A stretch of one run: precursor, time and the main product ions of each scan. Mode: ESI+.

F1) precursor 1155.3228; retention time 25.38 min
peak_mz=854.171 h=0.36
peak_mz=997.559 h=0.36
peak_mz=1016.683 h=0.39
peak_mz=1021.094 h=0.42
peak_mz=1021.753 h=0.57
peak_mz=1024.223 h=0.69
peak_mz=1096.165 h=1.00
peak_mz=1098.645 h=0.59
peak_mz=1112.754 h=0.57
peak_mz=1120.494 h=0.52
peak_mz=1131.772 h=0.39
peak_mz=1138.835 h=0.39
peak_mz=1142.699 h=0.35
peak_mz=1145.935 h=0.41

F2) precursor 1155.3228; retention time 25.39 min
peak_mz=633.196 h=0.20
peak_mz=982.875 h=0.12
peak_mz=998.088 h=0.12
peak_mz=1025.422 h=0.12
peak_mz=1039.516 h=0.13
peak_mz=1067.058 h=0.21
peak_mz=1095.183 h=0.30
peak_mz=1098.951 h=0.13
peak_mz=1112.433 h=0.20
peak_mz=1119.262 h=0.18
peak_mz=1120.061 h=0.14
peak_mz=1137.231 h=1.00
peak_mz=1138.006 h=0.43
peak_mz=1141.918 h=0.12

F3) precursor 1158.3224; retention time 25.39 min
peak_mz=887.793 h=0.37
peak_mz=903.539 h=0.34
peak_mz=937.189 h=0.37
peak_mz=942.075 h=0.34
peak_mz=971.277 h=0.39
peak_mz=1073.385 h=0.56
peak_mz=1096.146 h=0.30
peak_mz=1114.837 h=0.31
peak_mz=1116.544 h=0.31
peak_mz=1120.592 h=0.90
peak_mz=1122.857 h=0.51
peak_mz=1139.949 h=0.70
peak_mz=1141.075 h=1.00
peak_mz=1144.785 h=0.38

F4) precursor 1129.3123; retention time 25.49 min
peak_mz=149.045 h=0.84
peak_mz=221.084 h=1.00
peak_mz=225.043 h=0.64
peak_mz=239.094 h=0.38
peak_mz=281.050 h=0.61
peak_mz=285.009 h=0.43
peak_mz=299.061 h=0.64
peak_mz=341.017 h=0.50
peak_mz=355.069 h=0.85
peak_mz=356.070 h=0.32
peak_mz=357.068 h=0.25
peak_mz=359.028 h=0.58
peak_mz=360.028 h=0.22
peak_mz=415.036 h=0.22

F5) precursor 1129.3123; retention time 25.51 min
peak_mz=149.045 h=0.79
peak_mz=221.084 h=1.00
peak_mz=225.042 h=0.71
peak_mz=239.095 h=0.37
peak_mz=281.050 h=0.75
peak_mz=285.009 h=0.48
peak_mz=299.061 h=0.71
peak_mz=341.017 h=0.68
peak_mz=342.018 h=0.29
peak_mz=355.069 h=0.91
peak_mz=356.070 h=0.45
peak_mz=359.027 h=0.77
peak_mz=360.028 h=0.28
peak_mz=415.036 h=0.26

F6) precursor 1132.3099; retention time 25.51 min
peak_mz=149.045 h=0.94
peak_mz=221.084 h=1.00
peak_mz=225.042 h=0.71
peak_mz=239.094 h=0.38
peak_mz=281.050 h=0.67
peak_mz=285.009 h=0.36
peak_mz=299.061 h=0.59
peak_mz=341.016 h=0.46
peak_mz=343.015 h=0.38
peak_mz=355.069 h=0.61
peak_mz=356.069 h=0.45
peak_mz=357.067 h=0.57
peak_mz=359.028 h=0.47
peak_mz=361.025 h=0.37

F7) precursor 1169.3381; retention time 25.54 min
peak_mz=898.042 h=0.42
peak_mz=1095.858 h=0.39
peak_mz=1115.997 h=0.92
peak_mz=1128.470 h=0.42
peak_mz=1132.994 h=1.00
peak_mz=1138.419 h=0.44
peak_mz=1150.056 h=0.49
peak_mz=1152.907 h=0.14
peak_mz=1157.490 h=0.76

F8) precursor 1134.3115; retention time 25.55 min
peak_mz=281.046 h=0.25
peak_mz=283.056 h=0.27
peak_mz=343.059 h=0.34
peak_mz=355.102 h=0.69
peak_mz=356.102 h=0.49
peak_mz=357.077 h=0.91
peak_mz=358.108 h=0.53
peak_mz=359.094 h=0.40
peak_mz=429.123 h=0.48
peak_mz=430.134 h=0.54
peak_mz=431.142 h=1.00
peak_mz=432.117 h=0.79
peak_mz=433.109 h=0.61
peak_mz=506.224 h=0.24

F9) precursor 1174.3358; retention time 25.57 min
peak_mz=341.006 h=0.55
peak_mz=429.233 h=0.91
peak_mz=503.358 h=0.61
peak_mz=557.701 h=0.44
peak_mz=750.510 h=0.24
peak_mz=896.984 h=0.21
peak_mz=1044.017 h=0.25
peak_mz=1111.812 h=0.30
peak_mz=1117.003 h=0.44
peak_mz=1119.840 h=0.42
peak_mz=1130.971 h=0.22
peak_mz=1131.834 h=1.00
peak_mz=1138.317 h=0.48
peak_mz=1157.461 h=0.24

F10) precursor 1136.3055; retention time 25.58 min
peak_mz=283.148 h=0.27
peak_mz=355.148 h=0.39
peak_mz=356.128 h=0.36
peak_mz=357.088 h=0.83
peak_mz=358.125 h=0.67
peak_mz=359.143 h=0.63
peak_mz=430.220 h=0.45
peak_mz=431.137 h=0.91
peak_mz=432.172 h=0.76
peak_mz=433.196 h=1.00
peak_mz=434.180 h=0.51
peak_mz=435.198 h=0.29
peak_mz=507.186 h=0.28
peak_mz=1119.547 h=0.32

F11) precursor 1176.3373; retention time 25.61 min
peak_mz=267.052 h=0.31
peak_mz=281.097 h=1.00
peak_mz=282.134 h=0.29
peak_mz=341.030 h=0.49
peak_mz=342.074 h=0.22
peak_mz=355.149 h=0.55
peak_mz=356.049 h=0.35
peak_mz=357.182 h=0.27
peak_mz=429.142 h=0.58
peak_mz=430.138 h=0.37
peak_mz=505.174 h=0.23
peak_mz=1069.201 h=0.31
peak_mz=1157.489 h=0.82
peak_mz=1158.338 h=0.35

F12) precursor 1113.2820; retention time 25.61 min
peak_mz=202.045 h=0.76
peak_mz=225.045 h=0.91
peak_mz=280.239 h=0.68
peak_mz=394.359 h=0.66
peak_mz=406.158 h=0.84
peak_mz=658.642 h=0.69
peak_mz=681.657 h=0.69
peak_mz=764.065 h=0.72
peak_mz=771.748 h=0.74
peak_mz=828.277 h=0.79
peak_mz=962.561 h=1.00

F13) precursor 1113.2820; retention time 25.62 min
peak_mz=429.242 h=0.15
peak_mz=861.847 h=0.15
peak_mz=1026.188 h=0.35
peak_mz=1029.841 h=0.22
peak_mz=1054.229 h=0.67
peak_mz=1055.125 h=0.24
peak_mz=1071.138 h=0.15
peak_mz=1075.101 h=0.39
peak_mz=1076.061 h=0.37
peak_mz=1077.021 h=0.86
peak_mz=1078.033 h=0.29
peak_mz=1079.275 h=0.24
peak_mz=1096.033 h=1.00
peak_mz=1097.063 h=0.52

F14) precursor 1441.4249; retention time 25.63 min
peak_mz=327.110 h=0.24
peak_mz=341.182 h=0.30
peak_mz=355.113 h=0.93
peak_mz=356.266 h=0.25
peak_mz=370.987 h=0.49
peak_mz=429.184 h=0.73
peak_mz=430.113 h=0.37
peak_mz=445.119 h=0.54
peak_mz=446.278 h=0.27
peak_mz=447.195 h=0.34
peak_mz=1247.221 h=0.39
peak_mz=1335.080 h=0.52
peak_mz=1354.211 h=1.00
peak_mz=1423.126 h=0.54

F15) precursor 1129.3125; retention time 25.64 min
peak_mz=149.045 h=0.82
peak_mz=221.084 h=1.00
peak_mz=225.043 h=0.73
peak_mz=239.094 h=0.35
peak_mz=281.050 h=0.66
peak_mz=282.052 h=0.22
peak_mz=285.009 h=0.44
peak_mz=299.061 h=0.64
peak_mz=341.017 h=0.52
peak_mz=355.069 h=0.73
peak_mz=356.071 h=0.30
peak_mz=357.067 h=0.20
peak_mz=359.027 h=0.61
peak_mz=361.026 h=0.21

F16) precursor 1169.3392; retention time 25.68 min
peak_mz=493.324 h=0.24
peak_mz=594.574 h=0.29
peak_mz=605.576 h=0.23
peak_mz=658.442 h=0.21
peak_mz=980.874 h=0.25
peak_mz=982.137 h=0.25
peak_mz=1058.859 h=0.21
peak_mz=1084.447 h=0.20
peak_mz=1118.823 h=0.20
peak_mz=1123.856 h=0.33
peak_mz=1139.881 h=0.50
peak_mz=1151.761 h=1.00
peak_mz=1161.562 h=0.25
peak_mz=1162.705 h=0.21

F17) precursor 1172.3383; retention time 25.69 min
peak_mz=739.812 h=0.17
peak_mz=741.852 h=0.33
peak_mz=837.690 h=0.29
peak_mz=868.525 h=0.37
peak_mz=917.760 h=0.22
peak_mz=941.152 h=0.20
peak_mz=981.775 h=0.30
peak_mz=1127.878 h=0.44
peak_mz=1128.848 h=0.21
peak_mz=1129.804 h=0.34
peak_mz=1136.449 h=0.23
peak_mz=1154.342 h=1.00
peak_mz=1158.701 h=0.38
peak_mz=1163.587 h=0.17

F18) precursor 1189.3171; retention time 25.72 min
peak_mz=267.075 h=0.17
peak_mz=281.021 h=0.50
peak_mz=325.084 h=0.13
peak_mz=341.109 h=0.38
peak_mz=342.062 h=0.22
peak_mz=355.087 h=0.94
peak_mz=356.063 h=0.35
peak_mz=357.057 h=0.25
peak_mz=429.069 h=1.00
peak_mz=430.096 h=0.63
peak_mz=431.143 h=0.51
peak_mz=503.149 h=0.51
peak_mz=504.238 h=0.29
peak_mz=505.159 h=0.38

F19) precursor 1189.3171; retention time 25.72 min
peak_mz=267.049 h=0.09
peak_mz=281.040 h=0.49
peak_mz=282.012 h=0.19
peak_mz=299.105 h=0.16
peak_mz=324.988 h=0.14
peak_mz=341.009 h=0.44
peak_mz=342.073 h=0.17
peak_mz=355.071 h=0.82
peak_mz=356.075 h=0.38
peak_mz=415.017 h=0.11
peak_mz=429.119 h=1.00
peak_mz=430.084 h=0.61
peak_mz=503.111 h=0.51
peak_mz=504.076 h=0.30

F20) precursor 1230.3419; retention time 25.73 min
peak_mz=551.497 h=0.43
peak_mz=962.873 h=0.39
peak_mz=1009.134 h=0.27
peak_mz=1143.464 h=0.45
peak_mz=1151.964 h=0.38
peak_mz=1170.974 h=1.00
peak_mz=1181.678 h=0.51
peak_mz=1187.134 h=0.41
peak_mz=1192.485 h=0.57
peak_mz=1195.712 h=0.35
peak_mz=1199.659 h=0.32
peak_mz=1201.344 h=0.34
peak_mz=1213.026 h=0.54
peak_mz=1214.068 h=0.71

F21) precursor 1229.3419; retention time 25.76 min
peak_mz=859.874 h=0.28
peak_mz=872.487 h=0.30
peak_mz=882.327 h=0.36
peak_mz=895.852 h=0.35
peak_mz=1038.017 h=0.23
peak_mz=1055.695 h=0.33
peak_mz=1145.667 h=0.23
peak_mz=1170.422 h=0.65
peak_mz=1171.136 h=0.38
peak_mz=1175.972 h=0.38
peak_mz=1192.728 h=0.29
peak_mz=1194.133 h=0.43
peak_mz=1212.974 h=1.00
peak_mz=1213.858 h=0.27

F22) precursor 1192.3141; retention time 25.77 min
peak_mz=281.137 h=0.69
peak_mz=282.215 h=0.29
peak_mz=283.118 h=0.32
peak_mz=341.142 h=0.33
peak_mz=342.142 h=0.23
peak_mz=343.030 h=0.22
peak_mz=355.178 h=0.41
peak_mz=356.137 h=0.34
peak_mz=357.066 h=0.79
peak_mz=429.139 h=1.00
peak_mz=430.171 h=0.55
peak_mz=431.217 h=0.98
peak_mz=432.243 h=0.31
peak_mz=505.246 h=0.54

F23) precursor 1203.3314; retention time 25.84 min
peak_mz=149.045 h=0.81
peak_mz=221.084 h=1.00
peak_mz=225.042 h=0.80
peak_mz=239.094 h=0.44
peak_mz=281.050 h=0.80
peak_mz=285.009 h=0.49
peak_mz=299.061 h=0.70
peak_mz=300.061 h=0.24
peak_mz=341.017 h=0.61
peak_mz=342.018 h=0.23
peak_mz=355.069 h=0.76
peak_mz=359.027 h=0.66
peak_mz=360.029 h=0.24
peak_mz=415.036 h=0.30

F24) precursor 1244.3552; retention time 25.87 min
peak_mz=1004.780 h=0.12
peak_mz=1185.763 h=1.00
peak_mz=1190.898 h=0.60
peak_mz=1200.731 h=0.14
peak_mz=1213.086 h=0.31
peak_mz=1222.711 h=0.50
peak_mz=1227.640 h=0.59

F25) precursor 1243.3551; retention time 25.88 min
peak_mz=607.486 h=0.16
peak_mz=812.536 h=0.49
peak_mz=907.541 h=0.18
peak_mz=991.063 h=0.33
peak_mz=1029.860 h=0.21
peak_mz=1183.081 h=0.33
peak_mz=1187.535 h=0.18
peak_mz=1193.646 h=0.14
peak_mz=1195.072 h=0.23
peak_mz=1208.122 h=0.26
peak_mz=1215.551 h=0.30
peak_mz=1225.037 h=0.33
peak_mz=1226.204 h=1.00
peak_mz=1229.874 h=0.40

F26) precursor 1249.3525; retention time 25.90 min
peak_mz=281.206 h=0.95
peak_mz=282.238 h=0.32
peak_mz=299.083 h=0.20
peak_mz=341.113 h=0.25
peak_mz=355.124 h=0.61
peak_mz=402.172 h=0.19
peak_mz=415.322 h=0.32
peak_mz=429.142 h=1.00
peak_mz=568.107 h=0.27
peak_mz=1027.243 h=0.34
peak_mz=1061.692 h=0.22
peak_mz=1203.347 h=0.22
peak_mz=1216.749 h=0.17
peak_mz=1231.766 h=0.27

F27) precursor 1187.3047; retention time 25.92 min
peak_mz=647.379 h=0.29
peak_mz=905.297 h=0.17
peak_mz=965.356 h=0.17
peak_mz=1029.576 h=0.25
peak_mz=1099.039 h=0.24
peak_mz=1102.143 h=0.20
peak_mz=1127.309 h=0.32
peak_mz=1129.059 h=0.27
peak_mz=1136.984 h=0.21
peak_mz=1151.565 h=0.23
peak_mz=1152.241 h=0.18
peak_mz=1169.017 h=1.00
peak_mz=1170.008 h=0.16
peak_mz=1170.717 h=0.29

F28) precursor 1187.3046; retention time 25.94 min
peak_mz=355.059 h=0.25
peak_mz=524.470 h=0.28
peak_mz=1031.101 h=0.17
peak_mz=1068.106 h=0.22
peak_mz=1131.103 h=0.31
peak_mz=1141.558 h=0.18
peak_mz=1145.755 h=0.19
peak_mz=1146.630 h=0.19
peak_mz=1149.116 h=0.27
peak_mz=1153.925 h=0.32
peak_mz=1170.895 h=1.00
peak_mz=1171.812 h=0.86
peak_mz=1172.456 h=0.21
peak_mz=1174.683 h=0.22

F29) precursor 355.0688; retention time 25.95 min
peak_mz=255.176 h=0.04
peak_mz=267.015 h=1.00
peak_mz=269.064 h=0.13
peak_mz=284.990 h=0.46
peak_mz=295.356 h=0.04
peak_mz=299.201 h=0.02
peak_mz=337.249 h=0.08
peak_mz=339.096 h=0.08

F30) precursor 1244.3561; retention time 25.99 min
peak_mz=386.463 h=0.27
peak_mz=1084.086 h=0.30
peak_mz=1126.161 h=0.25
peak_mz=1186.107 h=0.33
peak_mz=1195.124 h=0.74
peak_mz=1200.468 h=0.23
peak_mz=1202.298 h=0.30
peak_mz=1204.542 h=0.20
peak_mz=1215.824 h=0.66
peak_mz=1227.337 h=0.55
peak_mz=1228.127 h=0.55
peak_mz=1229.323 h=1.00
peak_mz=1229.962 h=0.33
peak_mz=1230.706 h=0.48

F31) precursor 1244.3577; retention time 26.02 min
peak_mz=888.005 h=0.81
peak_mz=954.478 h=0.49
peak_mz=995.010 h=0.69
peak_mz=1086.580 h=0.44
peak_mz=1132.017 h=0.39
peak_mz=1157.121 h=0.63
peak_mz=1195.652 h=0.70
peak_mz=1200.003 h=0.60
peak_mz=1202.812 h=0.58
peak_mz=1207.854 h=0.97
peak_mz=1210.855 h=0.39
peak_mz=1224.120 h=0.88
peak_mz=1227.149 h=1.00
peak_mz=1228.239 h=0.73

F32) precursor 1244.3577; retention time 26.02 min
peak_mz=694.857 h=0.12
peak_mz=1044.973 h=0.26
peak_mz=1140.932 h=0.17
peak_mz=1186.470 h=0.17
peak_mz=1189.974 h=0.13
peak_mz=1191.204 h=0.16
peak_mz=1208.554 h=0.39
peak_mz=1210.402 h=0.15
peak_mz=1219.705 h=0.16
peak_mz=1221.861 h=0.15
peak_mz=1224.887 h=0.33
peak_mz=1226.264 h=1.00
peak_mz=1227.196 h=0.34
peak_mz=1232.718 h=0.16

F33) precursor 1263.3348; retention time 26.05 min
peak_mz=281.039 h=0.37
peak_mz=282.145 h=0.16
peak_mz=327.034 h=0.12
peak_mz=341.133 h=0.30
peak_mz=355.128 h=1.00
peak_mz=356.117 h=0.32
peak_mz=357.075 h=0.28
peak_mz=415.063 h=0.13
peak_mz=429.127 h=0.80
peak_mz=430.162 h=0.39
peak_mz=431.198 h=0.30
peak_mz=503.152 h=0.39
peak_mz=504.201 h=0.30
peak_mz=505.225 h=0.33

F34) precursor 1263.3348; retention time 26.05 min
peak_mz=267.070 h=0.08
peak_mz=281.088 h=0.44
peak_mz=282.114 h=0.11
peak_mz=299.171 h=0.08
peak_mz=325.097 h=0.13
peak_mz=341.062 h=0.42
peak_mz=342.029 h=0.12
peak_mz=355.076 h=1.00
peak_mz=356.072 h=0.39
peak_mz=415.151 h=0.12
peak_mz=429.158 h=0.95
peak_mz=430.164 h=0.46
peak_mz=503.170 h=0.45
peak_mz=504.097 h=0.31

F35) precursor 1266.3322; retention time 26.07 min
peak_mz=281.030 h=0.47
peak_mz=283.099 h=0.30
peak_mz=341.102 h=0.35
peak_mz=342.140 h=0.22
peak_mz=343.132 h=0.29
peak_mz=355.087 h=1.00
peak_mz=356.132 h=0.72
peak_mz=357.199 h=0.58
peak_mz=358.115 h=0.21
peak_mz=429.092 h=0.65
peak_mz=430.133 h=0.56
peak_mz=431.149 h=0.82
peak_mz=504.121 h=0.21
peak_mz=505.247 h=0.48

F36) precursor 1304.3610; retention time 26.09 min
peak_mz=733.177 h=0.12
peak_mz=1069.775 h=0.10
peak_mz=1151.982 h=0.10
peak_mz=1218.458 h=0.09
peak_mz=1220.494 h=0.09
peak_mz=1244.107 h=0.15
peak_mz=1245.359 h=0.27
peak_mz=1246.081 h=0.13
peak_mz=1248.013 h=0.16
peak_mz=1250.191 h=0.09
peak_mz=1261.042 h=0.13
peak_mz=1287.147 h=0.69
peak_mz=1288.082 h=0.68
peak_mz=1304.362 h=1.00

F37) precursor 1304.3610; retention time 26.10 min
peak_mz=770.996 h=0.15
peak_mz=1218.960 h=0.24
peak_mz=1226.267 h=0.16
peak_mz=1242.750 h=0.25
peak_mz=1244.011 h=0.17
peak_mz=1244.982 h=0.31
peak_mz=1258.227 h=0.15
peak_mz=1262.393 h=0.15
peak_mz=1263.513 h=0.16
peak_mz=1272.971 h=0.16
peak_mz=1275.477 h=0.20
peak_mz=1285.448 h=0.23
peak_mz=1286.174 h=1.00
peak_mz=1287.126 h=0.41

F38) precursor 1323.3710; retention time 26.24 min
peak_mz=355.234 h=1.00
peak_mz=369.084 h=0.31
peak_mz=430.186 h=0.32
peak_mz=564.341 h=0.34
peak_mz=861.779 h=0.27
peak_mz=949.529 h=0.28
peak_mz=1081.459 h=0.59
peak_mz=1101.176 h=0.29
peak_mz=1205.817 h=0.37
peak_mz=1261.733 h=0.27
peak_mz=1286.187 h=0.53
peak_mz=1287.419 h=0.60
peak_mz=1294.675 h=0.33
peak_mz=1305.237 h=0.53

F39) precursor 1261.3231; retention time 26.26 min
peak_mz=355.161 h=0.20
peak_mz=950.031 h=0.20
peak_mz=1060.871 h=0.25
peak_mz=1174.320 h=0.45
peak_mz=1202.124 h=0.33
peak_mz=1203.850 h=0.43
peak_mz=1209.065 h=0.28
peak_mz=1212.992 h=0.24
peak_mz=1214.093 h=0.24
peak_mz=1218.432 h=0.33
peak_mz=1226.269 h=0.23
peak_mz=1226.885 h=0.28
peak_mz=1244.091 h=1.00
peak_mz=1245.049 h=0.66

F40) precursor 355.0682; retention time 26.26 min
peak_mz=199.187 h=0.03
peak_mz=209.140 h=0.02
peak_mz=255.184 h=0.08
peak_mz=267.008 h=1.00
peak_mz=267.822 h=0.02
peak_mz=269.079 h=0.12
peak_mz=285.025 h=0.47
peak_mz=295.147 h=0.08
peak_mz=299.305 h=0.03
peak_mz=309.181 h=0.03
peak_mz=336.299 h=0.03
peak_mz=337.224 h=0.12
peak_mz=339.148 h=0.07

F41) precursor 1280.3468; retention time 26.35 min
peak_mz=281.173 h=0.69
peak_mz=341.110 h=0.49
peak_mz=355.130 h=0.94
peak_mz=356.188 h=0.83
peak_mz=357.138 h=0.73
peak_mz=358.190 h=0.29
peak_mz=429.227 h=0.72
peak_mz=430.335 h=0.62
peak_mz=431.144 h=1.00
peak_mz=503.152 h=0.66
peak_mz=504.188 h=0.43
peak_mz=505.292 h=0.62
peak_mz=1262.480 h=0.29
peak_mz=1263.448 h=0.60

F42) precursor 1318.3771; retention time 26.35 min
peak_mz=701.447 h=0.32
peak_mz=943.227 h=0.50
peak_mz=1185.867 h=0.38
peak_mz=1214.437 h=0.24
peak_mz=1234.910 h=0.53
peak_mz=1237.661 h=0.46
peak_mz=1246.209 h=0.26
peak_mz=1261.139 h=0.67
peak_mz=1267.724 h=0.41
peak_mz=1275.383 h=0.29
peak_mz=1279.589 h=0.36
peak_mz=1290.392 h=0.23
peak_mz=1301.411 h=1.00
peak_mz=1302.460 h=0.77

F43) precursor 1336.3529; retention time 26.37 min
peak_mz=281.067 h=0.28
peak_mz=282.124 h=0.12
peak_mz=324.987 h=0.23
peak_mz=341.048 h=0.37
peak_mz=342.124 h=0.17
peak_mz=355.109 h=1.00
peak_mz=356.129 h=0.28
peak_mz=359.090 h=0.12
peak_mz=429.160 h=0.81
peak_mz=430.181 h=0.48
peak_mz=503.180 h=0.40
peak_mz=504.221 h=0.20
peak_mz=577.177 h=0.10
peak_mz=1336.349 h=0.08

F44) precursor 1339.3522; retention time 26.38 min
peak_mz=281.148 h=0.24
peak_mz=325.165 h=0.25
peak_mz=341.119 h=0.19
peak_mz=342.183 h=0.24
peak_mz=355.078 h=0.81
peak_mz=356.119 h=0.44
peak_mz=357.110 h=0.47
peak_mz=429.166 h=1.00
peak_mz=430.195 h=0.58
peak_mz=431.170 h=0.72
peak_mz=432.035 h=0.17
peak_mz=503.175 h=0.36
peak_mz=504.172 h=0.38
peak_mz=505.087 h=0.24

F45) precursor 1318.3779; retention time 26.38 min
peak_mz=613.499 h=0.41
peak_mz=745.866 h=0.48
peak_mz=927.981 h=0.40
peak_mz=964.226 h=0.37
peak_mz=1084.155 h=0.45
peak_mz=1120.108 h=0.38
peak_mz=1260.677 h=0.42
peak_mz=1268.139 h=0.45
peak_mz=1275.051 h=0.73
peak_mz=1276.950 h=0.42
peak_mz=1282.227 h=0.73
peak_mz=1283.102 h=0.57
peak_mz=1300.139 h=0.98
peak_mz=1301.098 h=1.00

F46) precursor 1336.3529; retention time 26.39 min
peak_mz=281.062 h=0.27
peak_mz=324.991 h=0.13
peak_mz=327.020 h=0.04
peak_mz=340.998 h=0.33
peak_mz=345.014 h=0.04
peak_mz=355.056 h=0.83
peak_mz=359.066 h=0.14
peak_mz=369.269 h=0.05
peak_mz=415.026 h=0.12
peak_mz=429.080 h=1.00
peak_mz=503.086 h=0.40
peak_mz=577.093 h=0.05
peak_mz=1248.219 h=0.04
peak_mz=1318.132 h=0.06

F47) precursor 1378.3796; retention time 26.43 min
peak_mz=525.370 h=0.22
peak_mz=1291.622 h=0.19
peak_mz=1294.345 h=0.18
peak_mz=1305.347 h=0.18
peak_mz=1316.448 h=0.26
peak_mz=1317.472 h=0.28
peak_mz=1319.372 h=0.64
peak_mz=1320.938 h=0.17
peak_mz=1330.482 h=0.26
peak_mz=1337.126 h=0.24
peak_mz=1343.171 h=0.50
peak_mz=1349.020 h=0.17
peak_mz=1360.714 h=0.60
peak_mz=1361.671 h=1.00

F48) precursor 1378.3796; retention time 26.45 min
peak_mz=715.404 h=0.11
peak_mz=1008.800 h=0.13
peak_mz=1253.980 h=0.15
peak_mz=1302.027 h=0.12
peak_mz=1316.322 h=0.12
peak_mz=1318.169 h=0.51
peak_mz=1318.853 h=0.14
peak_mz=1320.136 h=0.28
peak_mz=1334.265 h=0.13
peak_mz=1342.134 h=0.19
peak_mz=1359.918 h=1.00
peak_mz=1360.967 h=0.41
peak_mz=1362.145 h=0.16
peak_mz=1366.479 h=0.15

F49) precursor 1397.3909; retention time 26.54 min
peak_mz=355.150 h=0.31
peak_mz=356.323 h=0.41
peak_mz=415.161 h=0.21
peak_mz=777.830 h=0.19
peak_mz=1051.342 h=0.19
peak_mz=1265.632 h=0.20
peak_mz=1293.201 h=0.22
peak_mz=1303.439 h=0.20
peak_mz=1337.057 h=0.54
peak_mz=1338.569 h=0.26
peak_mz=1359.554 h=0.17
peak_mz=1379.134 h=0.18
peak_mz=1380.080 h=0.25
peak_mz=1397.398 h=1.00

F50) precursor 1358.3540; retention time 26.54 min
peak_mz=343.045 h=0.26
peak_mz=355.157 h=0.52
peak_mz=356.038 h=0.35
peak_mz=357.152 h=0.65
peak_mz=359.111 h=0.61
peak_mz=430.115 h=0.55
peak_mz=431.199 h=1.00
peak_mz=432.166 h=0.72
peak_mz=433.109 h=0.62
peak_mz=434.228 h=0.31
peak_mz=507.101 h=0.43
peak_mz=1340.701 h=0.31

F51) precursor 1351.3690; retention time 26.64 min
peak_mz=281.066 h=0.14
peak_mz=325.110 h=0.10
peak_mz=341.040 h=0.35
peak_mz=341.998 h=0.13
peak_mz=355.130 h=1.00
peak_mz=356.104 h=0.26
peak_mz=357.190 h=0.20
peak_mz=369.192 h=0.10
peak_mz=429.196 h=0.64
peak_mz=430.192 h=0.30
peak_mz=431.161 h=0.34
peak_mz=503.255 h=0.30
peak_mz=504.215 h=0.21
peak_mz=505.304 h=0.13

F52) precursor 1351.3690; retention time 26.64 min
peak_mz=281.196 h=0.19
peak_mz=325.059 h=0.08
peak_mz=327.034 h=0.07
peak_mz=341.120 h=0.27
peak_mz=342.178 h=0.09
peak_mz=355.103 h=0.90
peak_mz=356.112 h=0.29
peak_mz=359.046 h=0.10
peak_mz=415.156 h=0.09
peak_mz=429.186 h=1.00
peak_mz=430.076 h=0.32
peak_mz=503.218 h=0.43
peak_mz=504.329 h=0.16
peak_mz=1333.702 h=0.08

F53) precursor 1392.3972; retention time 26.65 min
peak_mz=733.785 h=0.36
peak_mz=1108.528 h=0.34
peak_mz=1137.644 h=0.22
peak_mz=1208.441 h=0.23
peak_mz=1261.859 h=0.25
peak_mz=1264.973 h=0.25
peak_mz=1281.730 h=0.23
peak_mz=1334.081 h=0.39
peak_mz=1339.842 h=0.20
peak_mz=1348.499 h=0.21
peak_mz=1375.293 h=0.43
peak_mz=1376.349 h=0.76
peak_mz=1377.373 h=1.00
peak_mz=1378.611 h=0.24

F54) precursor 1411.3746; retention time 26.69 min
peak_mz=325.036 h=0.11
peak_mz=327.007 h=0.13
peak_mz=341.069 h=0.40
peak_mz=343.080 h=0.12
peak_mz=355.072 h=0.74
peak_mz=356.065 h=0.34
peak_mz=357.144 h=0.16
peak_mz=359.088 h=0.12
peak_mz=429.100 h=1.00
peak_mz=430.061 h=0.37
peak_mz=431.099 h=0.27
peak_mz=503.166 h=0.49
peak_mz=504.134 h=0.12
peak_mz=505.230 h=0.13

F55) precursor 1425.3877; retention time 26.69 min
peak_mz=149.045 h=0.92
peak_mz=167.055 h=0.22
peak_mz=221.084 h=0.87
peak_mz=225.042 h=1.00
peak_mz=239.094 h=0.33
peak_mz=281.050 h=0.83
peak_mz=285.009 h=0.48
peak_mz=299.061 h=0.83
peak_mz=300.062 h=0.22
peak_mz=341.017 h=0.58
peak_mz=355.069 h=0.55
peak_mz=356.071 h=0.24
peak_mz=359.027 h=0.61
peak_mz=415.035 h=0.26

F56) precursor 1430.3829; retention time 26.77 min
peak_mz=341.044 h=0.31
peak_mz=343.098 h=0.52
peak_mz=355.181 h=0.68
peak_mz=356.020 h=0.65
peak_mz=357.136 h=0.57
peak_mz=358.175 h=0.29
peak_mz=359.121 h=0.31
peak_mz=429.098 h=0.92
peak_mz=430.109 h=0.54
peak_mz=431.075 h=1.00
peak_mz=432.122 h=0.68
peak_mz=433.216 h=0.47
peak_mz=505.251 h=0.54
peak_mz=506.230 h=0.27

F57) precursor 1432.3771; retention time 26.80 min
peak_mz=327.025 h=0.33
peak_mz=341.088 h=0.32
peak_mz=342.108 h=0.31
peak_mz=342.975 h=0.29
peak_mz=356.144 h=0.32
peak_mz=357.149 h=0.81
peak_mz=358.151 h=0.48
peak_mz=429.194 h=0.40
peak_mz=430.148 h=0.61
peak_mz=431.106 h=1.00
peak_mz=432.176 h=0.91
peak_mz=433.161 h=0.55
peak_mz=505.186 h=0.43
peak_mz=506.242 h=0.50

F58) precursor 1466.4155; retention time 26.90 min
peak_mz=932.052 h=0.44
peak_mz=974.747 h=0.51
peak_mz=1183.958 h=0.42
peak_mz=1222.282 h=0.93
peak_mz=1239.083 h=0.60
peak_mz=1240.213 h=0.41
peak_mz=1306.180 h=0.65
peak_mz=1368.617 h=0.44
peak_mz=1383.145 h=0.75
peak_mz=1402.742 h=0.50
peak_mz=1422.901 h=0.42
peak_mz=1429.085 h=0.44
peak_mz=1440.407 h=0.41
peak_mz=1450.319 h=1.00

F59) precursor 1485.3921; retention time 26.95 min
peak_mz=1420.143 h=0.08
peak_mz=1426.710 h=0.26
peak_mz=1428.218 h=0.08
peak_mz=1429.141 h=0.16
peak_mz=1430.043 h=0.38
peak_mz=1430.988 h=0.12
peak_mz=1432.420 h=0.09
peak_mz=1440.725 h=0.08
peak_mz=1442.443 h=0.16
peak_mz=1450.433 h=0.23
peak_mz=1451.299 h=0.16
peak_mz=1454.771 h=0.08
peak_mz=1468.512 h=1.00
peak_mz=1469.557 h=0.13

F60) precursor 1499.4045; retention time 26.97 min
peak_mz=341.013 h=0.19
peak_mz=343.285 h=0.21
peak_mz=355.140 h=0.38
peak_mz=356.055 h=0.44
peak_mz=416.204 h=0.17
peak_mz=429.145 h=1.00
peak_mz=430.124 h=0.32
peak_mz=431.204 h=0.36
peak_mz=503.307 h=0.39
peak_mz=504.068 h=0.34
peak_mz=505.135 h=0.20
peak_mz=947.549 h=0.18
peak_mz=1241.724 h=0.13
peak_mz=1483.295 h=0.32

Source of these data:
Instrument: LTQ Velos ETD
Study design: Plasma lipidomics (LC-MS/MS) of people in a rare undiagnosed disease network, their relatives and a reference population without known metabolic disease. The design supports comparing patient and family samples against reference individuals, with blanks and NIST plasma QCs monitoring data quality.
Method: LC-MS/MS lipidomics positive mode
Run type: blank
Project: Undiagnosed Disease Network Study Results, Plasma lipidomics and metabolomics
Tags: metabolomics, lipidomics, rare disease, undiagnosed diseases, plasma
